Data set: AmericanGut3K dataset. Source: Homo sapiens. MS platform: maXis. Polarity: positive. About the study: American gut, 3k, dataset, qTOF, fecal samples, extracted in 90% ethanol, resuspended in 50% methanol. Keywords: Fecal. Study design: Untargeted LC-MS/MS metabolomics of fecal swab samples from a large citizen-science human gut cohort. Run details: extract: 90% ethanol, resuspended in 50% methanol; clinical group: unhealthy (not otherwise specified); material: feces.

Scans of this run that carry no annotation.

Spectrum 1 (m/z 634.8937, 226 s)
peak_mz  rel_int %
89.0598  85
133.0857  100
166.0916  26
175.0974  18
177.1105  74
199.1254  26
221.1393  38
265.1617  24
276.1611  26
283.1726  20
287.1780  30
372.2270  20
633.3466  30
634.8961  43

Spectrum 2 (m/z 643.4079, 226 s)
peak_mz  rel_int %
89.0602  35
133.0875  100
166.0857  25
177.1122  43
205.1472  27
259.0928  26
296.0741  25
315.1685  22
634.8909  61
637.3733  44
637.8706  24
640.9952  29
641.8546  25
643.4025  75

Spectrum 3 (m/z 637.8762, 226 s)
peak_mz  rel_int %
87.0482  10
89.0604  100
131.0703  13
133.0858  92
177.1110  23
188.1028  23
201.0649  10
221.1380  23
230.1543  9
232.1325  16
293.0588  9
552.2966  10
634.8933  11
637.8773  11

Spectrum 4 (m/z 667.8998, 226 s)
peak_mz  rel_int %
89.0583  35
133.0854  59
177.1124  20
188.1060  16
199.0935  11
221.1376  17
265.1646  11
276.1561  16
656.9106  35
657.4146  12
659.8852  18
665.4219  34
665.9258  16
667.8932  100

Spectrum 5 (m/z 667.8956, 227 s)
peak_mz  rel_int %
89.0617  57
124.0816  16
133.0855  100
155.0977  16
177.1094  47
210.1127  16
221.1378  22
315.0831  12
367.2075  12
657.9047  17
665.3621  23
665.4177  23
665.9201  25
667.8955  48

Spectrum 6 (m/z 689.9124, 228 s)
peak_mz  rel_int %
133.0854  62
177.1160  21
210.1208  18
309.1354  15
453.3139  14
595.2511  16
678.9210  18
679.4224  15
681.4033  26
686.3854  23
687.4326  19
687.9221  18
687.9572  21
689.9076  100

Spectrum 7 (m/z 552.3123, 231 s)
peak_mz  rel_int %
133.0865  15
144.0770  15
188.1050  9
254.1443  10
265.1701  10
285.1733  9
329.1296  9
329.1778  10
360.3303  9
470.1167  12
481.7704  9
506.2966  9
549.3033  15
552.3091  100

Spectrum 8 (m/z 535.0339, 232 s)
peak_mz  rel_int %
144.0853  10
183.9505  9
188.0732  15
201.9608  12
278.9883  16
293.9630  23
302.9891  94
303.9912  14
304.9805  8
305.0046  12
319.9954  9
348.9706  35
512.5641  8
535.0353  100

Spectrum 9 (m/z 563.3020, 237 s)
peak_mz  rel_int %
126.0976  6
133.0845  11
177.1090  9
233.7901  8
254.1409  6
279.1414  6
391.1269  6
439.0826  7
503.2728  8
515.3058  6
543.2498  6
560.6313  6
561.3414  18
563.3048  100

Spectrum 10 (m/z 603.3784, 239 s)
peak_mz  rel_int %
89.0601  19
133.0870  16
215.1267  100
216.1268  20
259.1530  18
260.1574  11
347.2199  15
413.2374  12
418.4738  12
553.1352  10
560.3775  10
567.3284  15
581.1290  10
585.3534  23

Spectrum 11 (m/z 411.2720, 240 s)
peak_mz  rel_int %
90.0653  6
95.0519  6
133.0822  14
134.0947  8
150.8682  7
176.9736  7
199.1280  15
264.2037  8
285.1130  11
351.1585  6
390.1043  6
403.1607  6
409.2106  6
411.2715  100

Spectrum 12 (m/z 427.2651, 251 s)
peak_mz  rel_int %
99.9890  4
115.0558  3
118.0674  3
135.1181  4
149.0997  3
188.1555  3
262.1331  4
305.1418  6
339.2404  3
365.1586  6
425.1825  27
425.2560  3
425.3195  5
427.2644  100

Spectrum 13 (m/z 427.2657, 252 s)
peak_mz  rel_int %
140.0746  2
164.1154  3
210.1170  3
215.1264  3
266.1581  2
305.1337  5
364.2631  3
365.1531  6
390.2704  2
395.7119  3
406.3664  3
425.1780  50
425.2478  4
427.2648  100

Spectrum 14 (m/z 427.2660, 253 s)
peak_mz  rel_int %
99.0807  5
117.0902  4
221.1409  4
269.1003  3
305.0789  3
305.1346  5
337.2378  3
343.2018  3
365.1557  4
367.1681  4
409.2431  4
425.1828  22
425.2885  5
427.2659  100

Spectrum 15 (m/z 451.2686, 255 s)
peak_mz  rel_int %
165.1558  14
253.1437  11
255.1081  10
257.1900  14
324.1319  9
349.2397  18
391.2322  10
397.2798  10
414.3026  16
431.3140  28
434.2778  12
442.7525  16
449.3257  17
451.2675  100

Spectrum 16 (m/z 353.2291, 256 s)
peak_mz  rel_int %
77.0403  3
103.0749  5
141.0651  4
203.1218  4
211.1607  3
222.8636  3
247.9323  3
287.1157  9
293.1277  6
295.1733  4
305.1252  10
351.1597  4
351.2209  5
353.2292  100

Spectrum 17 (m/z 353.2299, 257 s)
peak_mz  rel_int %
109.1002  4
110.0626  4
130.0884  3
134.9885  4
175.1109  8
194.1112  3
205.1081  4
269.0993  4
279.1655  6
293.1382  4
305.1285  6
351.0697  4
351.1854  5
353.2286  100

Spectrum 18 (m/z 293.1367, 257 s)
peak_mz  rel_int %
93.0748  7
99.0817  8
133.0985  8
149.0954  7
151.0761  10
171.1322  8
175.0316  8
217.0300  9
231.1870  10
233.1127  27
275.1925  9
276.2032  9
289.1635  8
293.1378  100

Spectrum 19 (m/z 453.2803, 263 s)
peak_mz  rel_int %
98.0702  5
125.0950  5
137.1355  4
161.1354  4
221.1195  6
267.1145  4
273.1537  5
291.0264  4
301.0321  4
331.1533  4
393.2658  10
451.2143  5
451.2679  6
453.2798  100

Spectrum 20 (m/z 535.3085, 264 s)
peak_mz  rel_int %
98.0954  10
111.0691  6
144.0770  7
144.0999  15
164.1041  8
295.0752  6
318.2429  7
341.1632  7
390.0347  6
474.3515  11
532.3675  13
533.3412  6
533.3804  12
535.3126  100

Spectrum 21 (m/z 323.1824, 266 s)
peak_mz  rel_int %
131.0892  5
181.2018  4
187.1093  4
193.0823  6
202.1766  4
221.1363  5
232.1452  4
233.0724  4
240.1325  7
245.1925  4
258.1954  4
266.1748  5
321.3022  3
323.1832  100

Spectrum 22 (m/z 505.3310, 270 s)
peak_mz  rel_int %
133.0871  2
149.0975  2
155.0743  2
165.0869  2
187.1498  3
199.0353  2
225.1485  3
247.1755  2
405.3223  3
426.3086  3
455.8625  2
471.2415  2
503.3087  4
505.3337  100

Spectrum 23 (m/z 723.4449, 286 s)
peak_mz  rel_int %
99.0819  8
151.1077  9
165.1268  9
175.1127  9
231.2070  9
259.2035  8
277.2150  100
278.2202  32
279.2194  8
295.2253  57
296.2292  14
375.1954  9
393.2056  29
394.2025  9

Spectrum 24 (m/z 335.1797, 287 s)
peak_mz  rel_int %
98.9864  8
109.1014  8
120.0881  8
169.1236  8
171.0120  10
184.9029  8
244.1631  15
246.1539  8
299.0293  12
315.1581  8
331.0643  8
333.1559  9
333.2791  8
335.1825  100

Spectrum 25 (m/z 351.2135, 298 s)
peak_mz  rel_int %
102.9872  7
115.0322  11
134.9693  6
151.0945  8
171.1370  69
172.0775  8
222.0798  8
227.1841  7
237.1116  8
241.1799  8
317.2508  7
333.2108  8
349.1951  17
351.2133  100

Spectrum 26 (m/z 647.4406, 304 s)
peak_mz  rel_int %
89.0608  7
133.0857  6
171.1377  100
172.1414  9
177.1115  4
507.2753  3
629.4108  15
630.4136  3
647.4402  21

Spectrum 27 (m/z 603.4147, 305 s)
peak_mz  rel_int %
89.0609  7
133.0844  6
171.1375  100
172.1401  8
177.1108  4
585.3859  19
586.3884  7
603.4145  18

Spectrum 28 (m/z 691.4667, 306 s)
peak_mz  rel_int %
89.0608  9
133.0860  9
171.1376  100
172.1420  13
177.1133  3
673.4363  7
674.4420  3
691.4681  23

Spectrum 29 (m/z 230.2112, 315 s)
peak_mz  rel_int %
90.0566  1
95.0859  2
108.0910  2
137.1324  2
159.1909  3
184.2044  5
202.2144  42
203.2189  13
211.2103  1
212.2021  15
212.2369  6
213.2143  4
214.1034  1
230.2093  100

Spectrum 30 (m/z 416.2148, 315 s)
peak_mz  rel_int %
119.0855  100
120.0876  11
135.0804  18
147.0616  3

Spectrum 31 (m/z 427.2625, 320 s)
peak_mz  rel_int %
211.2059  6
216.0628  8
254.2485  12
285.2417  100
286.2455  25
287.2472  3
365.2072  10
408.2518  12
409.2727  6
413.3095  4
425.2181  5
427.2570  4

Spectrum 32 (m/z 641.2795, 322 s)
peak_mz  rel_int %
185.1523  18
199.1223  10
199.1487  19
257.1866  10
259.1691  12
313.2722  10
401.1927  11
521.2337  12
579.2744  20
580.2875  17
581.2529  17
582.2522  10
639.2938  100
641.2806  66

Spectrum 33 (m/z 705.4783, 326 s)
peak_mz  rel_int %
133.1008  4
159.1213  4
175.1469  7
215.1803  8
229.1931  5
247.1729  5
275.2032  5
339.2686  10
355.2629  7
357.2782  100
358.2817  33
359.2904  10
373.2749  4
375.2889  11

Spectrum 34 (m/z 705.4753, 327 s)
peak_mz  rel_int %
147.1151  4
161.1316  6
163.1479  5
201.1611  5
247.1698  6
337.2510  5
339.2766  6
355.2618  26
357.2777  100
358.2809  35
359.2894  6
373.2761  25
374.2784  9
375.2907  6

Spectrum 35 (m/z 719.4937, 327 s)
peak_mz  rel_int %
119.0844  5
159.1168  5
189.1611  5
215.1803  6
247.1693  5
337.2515  15
339.2695  6
355.2649  28
356.2690  6
357.2779  100
358.2826  25
373.2735  14
374.2787  11
375.2889  13

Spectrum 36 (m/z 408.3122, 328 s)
peak_mz  rel_int %
133.1030  37
149.1355  33
155.0648  36
172.0125  26
189.1609  41
239.1770  28
319.2386  25
337.2586  50
355.2640  100
356.2652  34
373.2694  39
374.2727  29
406.1725  34
408.3066  54

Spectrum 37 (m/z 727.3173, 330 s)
peak_mz  rel_int %
155.0743  9
171.1198  7
209.1293  8
225.1605  8
285.1787  8
377.2619  7
413.2748  10
414.2679  9
607.2821  15
665.3126  12
667.2878  16
667.3311  8
725.3400  54
727.3182  100

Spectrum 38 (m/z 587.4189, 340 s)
peak_mz  rel_int %
89.0603  3
133.0863  7
199.1688  100
200.1731  12
569.3891  14
570.3925  6
587.4204  13

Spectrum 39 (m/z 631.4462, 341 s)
peak_mz  rel_int %
89.0608  5
133.0859  4
199.1690  100
200.1718  12
613.4156  11
614.4229  4
631.4457  16

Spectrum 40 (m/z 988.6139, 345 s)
peak_mz  rel_int %
133.0872  20
141.0530  9
155.0699  37
173.0810  17
177.1063  20
197.0073  9
249.1274  10
893.6503  12
908.6488  39
909.6738  33
910.6743  17
913.6005  100
914.5608  10
914.6239  19

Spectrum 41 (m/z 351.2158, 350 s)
peak_mz  rel_int %
95.0871  23
127.0781  11
133.0850  17
143.0874  11
151.1470  15
152.1525  13
181.0959  10
195.1203  11
212.1678  10
289.1883  11
293.1805  26
299.1599  10
335.2804  25
349.2322  100

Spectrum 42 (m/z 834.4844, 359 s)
peak_mz  rel_int %
133.0844  3
337.2523  4
737.5027  100
738.5072  33
739.5115  13

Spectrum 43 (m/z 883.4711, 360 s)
peak_mz  rel_int %
89.0589  3
133.0843  6
183.1287  3
763.5266  8
764.5242  6
781.5361  9
782.5345  41
783.5464  16
784.5363  4
803.5677  18
804.5720  10
804.6112  5
805.5759  3
883.4679  100

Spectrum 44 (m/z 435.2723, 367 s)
peak_mz  rel_int %
93.0728  14
160.0995  21
177.1667  12
182.0519  21
189.1618  17
195.0680  29
196.0669  12
295.1507  18
306.1734  23
307.1538  16
335.1880  13
347.1798  100
348.1847  24
435.2727  73

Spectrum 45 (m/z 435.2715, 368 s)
peak_mz  rel_int %
177.1643  5
179.1407  6
182.0522  7
199.1731  4
307.1507  7
319.1887  14
333.2393  5
347.1832  100
348.1834  15
377.2236  5
417.2616  19
418.2620  6
433.3409  6
435.2723  40

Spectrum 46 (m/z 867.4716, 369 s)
peak_mz  rel_int %
89.0601  15
747.5199  6
766.5438  19
767.5411  15
787.5844  12
788.5812  6
806.4100  6
809.3950  11
864.4608  5
864.5143  7
865.4189  8
865.4570  8
865.5447  6
867.4667  100

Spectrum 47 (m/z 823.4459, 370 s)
peak_mz  rel_int %
89.0614  18
177.1101  12
179.1057  8
704.4980  7
721.5181  7
722.5174  19
723.5225  12
725.5201  8
743.5637  11
744.4154  7
767.4381  7
819.5015  8
821.5281  21
823.4451  100

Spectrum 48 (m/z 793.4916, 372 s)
peak_mz  rel_int %
87.0453  11
89.0599  34
133.0844  36
166.0920  7
175.0972  7
177.1122  20
221.1375  14
247.2074  11
265.1642  8
291.2309  9
750.4227  6
790.5536  7
790.9968  89
791.5006  100

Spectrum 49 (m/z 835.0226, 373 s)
peak_mz  rel_int %
87.0460  19
89.0610  47
124.0804  14
133.0857  64
165.0874  10
166.0913  13
177.1106  36
227.2001  44
247.2049  44
291.2288  13
551.2982  12
832.5490  63
833.0493  41
835.0270  100

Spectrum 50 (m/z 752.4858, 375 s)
peak_mz  rel_int %
227.2014  2
228.2028  1
551.3035  3
749.4504  3
749.9520  3
752.4861  100

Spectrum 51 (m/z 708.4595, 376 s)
peak_mz  rel_int %
133.0858  2
507.2767  4
705.4244  3
705.9257  2
708.4598  100

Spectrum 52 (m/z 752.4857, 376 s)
peak_mz  rel_int %
227.2005  2
551.3041  2
749.4520  2
749.9523  1
752.4860  100

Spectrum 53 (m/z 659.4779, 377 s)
peak_mz  rel_int %
89.0608  6
133.0855  6
227.2001  100
228.2038  17
641.4488  11
642.4515  4
659.4777  19

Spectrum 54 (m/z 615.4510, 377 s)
peak_mz  rel_int %
89.0608  6
133.0855  6
227.2003  100
228.2035  15
597.4207  14
598.4265  5
615.4514  14

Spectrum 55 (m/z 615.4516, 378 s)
peak_mz  rel_int %
89.0606  5
133.0860  6
177.1114  3
227.2005  100
228.2039  17
597.4225  19
598.4260  6
615.4521  21

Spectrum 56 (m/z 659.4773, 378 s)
peak_mz  rel_int %
89.0608  5
133.0859  7
227.2004  100
228.2039  15
641.4483  11
642.4496  4
659.4780  17

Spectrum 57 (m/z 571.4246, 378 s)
peak_mz  rel_int %
89.0610  4
133.0856  5
227.2003  100
228.2036  16
553.3943  16
554.3979  5
571.4245  9

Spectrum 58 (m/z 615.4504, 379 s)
peak_mz  rel_int %
89.0605  5
133.0863  6
227.2000  100
228.2033  16
597.4211  12
598.4258  4
615.4518  13

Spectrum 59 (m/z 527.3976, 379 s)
peak_mz  rel_int %
133.0860  4
227.2003  100
228.2038  15
509.3689  15
510.3716  5
527.3982  5

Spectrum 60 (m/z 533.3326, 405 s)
peak_mz  rel_int %
89.0620  7
133.0866  8
155.1003  3
199.1239  3
227.1954  3
255.2313  70
256.2347  16
257.2388  4
417.2408  4
475.3081  4
522.3397  6
530.8594  10
531.3866  51
533.3312  100
